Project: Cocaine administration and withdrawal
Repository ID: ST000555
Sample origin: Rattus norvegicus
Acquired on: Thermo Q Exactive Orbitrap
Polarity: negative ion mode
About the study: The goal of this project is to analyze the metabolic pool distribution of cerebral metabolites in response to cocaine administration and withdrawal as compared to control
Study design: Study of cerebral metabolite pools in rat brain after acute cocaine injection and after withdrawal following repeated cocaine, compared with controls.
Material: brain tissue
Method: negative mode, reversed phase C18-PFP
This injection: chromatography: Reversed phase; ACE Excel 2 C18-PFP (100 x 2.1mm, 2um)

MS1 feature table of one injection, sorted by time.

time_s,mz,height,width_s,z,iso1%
359,718.6,2.0e4,21,-,-
359,689.1,1.7e4,3,-,-
359,667.5,1.7e4,3,-,-
359,936.3,1.4e4,8,-,-
359,790.6,1.2e4,11,-,-
359,996.2,1.2e4,2,-,-
359,852.6,1.2e4,10,-,-
359,967.7,9.6e3,8,-,-
359,743.6,9.5e3,12,-,-
359,364.5,9.2e3,4,-,-
359,961.3,8.0e3,5,-,-
359,695.6,7.4e3,6,-,-
359,927.2,7.4e3,2,-,-
359,764.8,7.2e3,2,-,-
359,921.9,7.0e3,5,-,-
359,819.5,6.8e3,6,-,-
359,479.4,6.4e3,3,-,-
359,385.0,3.4e4,3,1,29
359,309.4,2.7e4,9,-,-
359,665.7,2.5e4,4,-,-
359,115.0,2.0e4,23,-,-
359,987.4,1.9e4,4,1,73
359,675.7,1.3e4,8,-,-
359,605.6,1.3e4,2,-,-
359,984.9,1.3e4,2,-,-
359,452.4,1.0e4,2,-,-
359,794.9,9.4e3,4,-,-
359,999.0,7.9e3,7,-,-
359,699.1,6.5e3,4,-,-
359,798.1,5.7e3,3,-,-
359,250.2,5.7e3,3,-,-
359,822.2,5.5e3,3,-,-
360,355.4,3.7e4,3,-,-
360,566.2,1.4e4,2,-,-
360,435.4,1.3e4,3,-,-
360,603.9,1.2e4,3,-,-
360,473.5,9.7e3,5,-,-
360,475.4,9.4e3,10,-,-
360,685.9,8.1e3,3,-,-
360,657.0,7.0e3,5,-,-
